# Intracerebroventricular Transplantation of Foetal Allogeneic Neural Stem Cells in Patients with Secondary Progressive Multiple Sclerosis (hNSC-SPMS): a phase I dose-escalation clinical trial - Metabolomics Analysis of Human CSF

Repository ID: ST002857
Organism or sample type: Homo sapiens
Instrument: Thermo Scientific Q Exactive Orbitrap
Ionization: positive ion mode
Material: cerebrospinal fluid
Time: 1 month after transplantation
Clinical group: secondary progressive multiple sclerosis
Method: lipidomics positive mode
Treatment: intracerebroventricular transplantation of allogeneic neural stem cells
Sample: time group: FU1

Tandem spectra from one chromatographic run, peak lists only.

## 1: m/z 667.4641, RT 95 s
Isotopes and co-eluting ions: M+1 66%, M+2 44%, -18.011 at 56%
#mass/charge,norm. int.
53.2507,77
63.1826,74
63.3449,89
72.4125,76
76.9642,90
118.7191,83
123.1921,86
275.1253,100

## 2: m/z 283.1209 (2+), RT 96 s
#mass/charge,norm. int.
207.0315,2
223.0636,51
225.0428,100
227.0220,12
285.0067,2
285.0291,3
301.0593,19

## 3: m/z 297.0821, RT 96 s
#mass/charge,norm. int.
73.0477,12
91.0580,20
225.0431,13
265.0204,5
266.9987,17
281.0513,23
283.0304,100

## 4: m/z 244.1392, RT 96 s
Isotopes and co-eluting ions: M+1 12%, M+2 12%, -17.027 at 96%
#mass/charge,norm. int.
85.0315,3
101.0091,11
104.9962,3
119.0192,100
137.0296,66
142.0350,67
158.0680,3
160.0455,33
161.0453,4
161.0660,86
179.0764,82
228.0413,10

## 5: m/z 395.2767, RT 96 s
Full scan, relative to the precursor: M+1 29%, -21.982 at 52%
#mass/charge,norm. int.
57.0683,20
209.1175,39
210.1204,35
265.8383,31
330.3532,24
395.2770,100

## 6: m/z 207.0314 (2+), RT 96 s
#mass/charge,norm. int.
50.2446,3
51.9929,3
53.7115,3
59.7155,3
69.1694,3
89.5576,3
99.4716,3
101.0690,4
104.1539,4
104.2305,4
129.4103,4
143.0365,6
148.8826,4
167.0552,18
180.6309,4
185.1723,4
212.1379,4
225.0426,100
227.0215,24

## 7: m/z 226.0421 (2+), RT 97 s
#mass/charge,norm. int.
120.0200,3
138.0306,2
142.0347,2
143.0360,8
161.0471,2
180.0788,3
210.0308,2
226.0429,63
228.0407,100
229.0192,2
229.9996,3
230.0204,10
248.0107,2

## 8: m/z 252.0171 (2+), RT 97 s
#mass/charge,norm. int.
58.7355,3
69.7707,3
70.1882,3
147.4892,3
148.3393,4
149.0456,7
150.0452,10
164.7410,3
167.0555,52
168.0556,100
175.6883,4
192.2184,4
209.1035,4
210.1036,17
211.1588,4
217.5082,3
229.0013,21
229.0211,6
247.0120,12

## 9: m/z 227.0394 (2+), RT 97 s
#mass/charge,norm. int.
149.0448,10
167.0554,100
169.0348,7
209.1020,4
227.0406,10
229.0014,12
229.0368,7
247.0116,6

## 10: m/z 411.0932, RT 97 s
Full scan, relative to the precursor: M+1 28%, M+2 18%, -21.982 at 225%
#mass/charge,norm. int.
54.8774,2
61.5952,2
70.7429,2
73.5634,2
77.5263,2
105.7770,2
110.7018,2
411.0933,100

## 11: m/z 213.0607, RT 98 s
#mass/charge,norm. int.
66.9741,18
87.9331,21
171.0150,55
171.0317,100
171.0466,32

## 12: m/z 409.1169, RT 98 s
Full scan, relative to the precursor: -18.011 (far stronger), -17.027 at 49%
#mass/charge,norm. int.
71.0680,16
71.9991,18
73.0475,28
91.0580,100
92.0568,19
199.9670,17
334.7750,17
340.4221,19
345.9758,35
360.0284,74

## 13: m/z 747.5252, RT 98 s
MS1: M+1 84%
#mass/charge,norm. int.
59.0502,82
60.0845,70
90.1022,82
146.9671,91
213.0066,80
363.6950,100

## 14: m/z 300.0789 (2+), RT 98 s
#mass/charge,norm. int.
91.0579,5
228.0421,2
258.3332,2
282.0512,7
284.0290,9
286.0286,19
302.0599,100

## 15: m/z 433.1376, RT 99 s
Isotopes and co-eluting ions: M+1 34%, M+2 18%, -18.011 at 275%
#mass/charge,norm. int.
60.9826,8
62.9824,15
69.0075,9
73.0478,13
91.0580,100
254.0729,11
342.9964,21
344.9761,24
352.2614,11
359.0265,41

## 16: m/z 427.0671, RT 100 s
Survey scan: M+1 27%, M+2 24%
#mass/charge,norm. int.
51.9228,67
77.1086,68
177.0309,84
220.9012,86
353.0636,100

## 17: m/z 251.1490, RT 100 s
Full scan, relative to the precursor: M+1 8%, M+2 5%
#mass/charge,norm. int.
149.0450,11
167.0555,100
169.0349,4
209.1024,20

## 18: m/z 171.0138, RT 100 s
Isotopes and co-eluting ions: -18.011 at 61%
#mass/charge,norm. int.
72.0452,48
89.0715,100
171.0149,50

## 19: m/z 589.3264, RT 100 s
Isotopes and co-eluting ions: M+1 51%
#mass/charge,norm. int.
59.0613,100
102.1125,79
264.1492,85
548.9324,79

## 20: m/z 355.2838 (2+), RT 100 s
#mass/charge,norm. int.
71.0863,3
73.0476,23
81.0705,3
91.0580,100
95.0862,3
109.0683,2
155.1431,3
268.9782,5
285.0095,49
303.0198,8
355.2852,2

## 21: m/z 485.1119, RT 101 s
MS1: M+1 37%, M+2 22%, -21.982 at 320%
#mass/charge,norm. int.
71.0900,2
221.2775,2
266.9854,2
457.9379,2
485.1123,100

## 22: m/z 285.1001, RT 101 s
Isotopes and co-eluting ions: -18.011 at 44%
#mass/charge,norm. int.
225.0426,94
225.0618,56
226.0439,9
227.0212,20
227.0406,100
228.9995,4
229.0197,12
247.0129,4
268.9775,4

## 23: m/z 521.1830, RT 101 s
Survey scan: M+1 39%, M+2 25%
#mass/charge,norm. int.
53.0640,6
59.0613,100
198.9883,8
271.8167,8
299.0605,12
489.4761,8
511.3710,8

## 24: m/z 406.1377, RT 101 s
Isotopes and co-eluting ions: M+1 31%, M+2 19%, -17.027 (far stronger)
#mass/charge,norm. int.
56.6230,74
70.5840,77
91.1740,100
93.3994,82
97.7307,85
130.0805,81
149.6524,96
177.2507,90
312.2351,92
352.3946,95

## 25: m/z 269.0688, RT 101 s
#mass/charge,norm. int.
61.0829,20
104.9927,65
167.0560,75
227.0216,100
227.0414,24
229.0008,30
247.0112,26

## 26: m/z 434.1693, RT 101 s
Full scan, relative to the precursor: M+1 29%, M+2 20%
#mass/charge,norm. int.
50.4858,55
91.0582,100
185.9547,93

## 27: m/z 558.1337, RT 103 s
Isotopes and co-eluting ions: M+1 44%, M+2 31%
#mass/charge,norm. int.
60.9313,3
62.9905,3
65.0581,3
73.0476,11
91.0580,100
154.9963,3
404.9425,14
418.9937,9

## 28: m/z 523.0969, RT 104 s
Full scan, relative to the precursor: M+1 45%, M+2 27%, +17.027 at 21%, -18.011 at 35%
#mass/charge,norm. int.
59.0612,45
73.0476,18
91.0580,100
120.9409,12
226.8823,10
246.2520,11
290.9370,13
418.9937,24

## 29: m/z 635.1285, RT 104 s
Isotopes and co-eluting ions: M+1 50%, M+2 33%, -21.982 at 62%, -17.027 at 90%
#mass/charge,norm. int.
65.3063,58
78.4070,45
110.7830,53
142.5598,44
408.0888,51
617.6113,51
635.1278,100

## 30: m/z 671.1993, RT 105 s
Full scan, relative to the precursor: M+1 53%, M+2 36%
#mass/charge,norm. int.
59.0613,100
193.0764,14
340.8246,17
466.0406,17
473.4443,18
501.0577,14
552.9066,15
640.8217,18
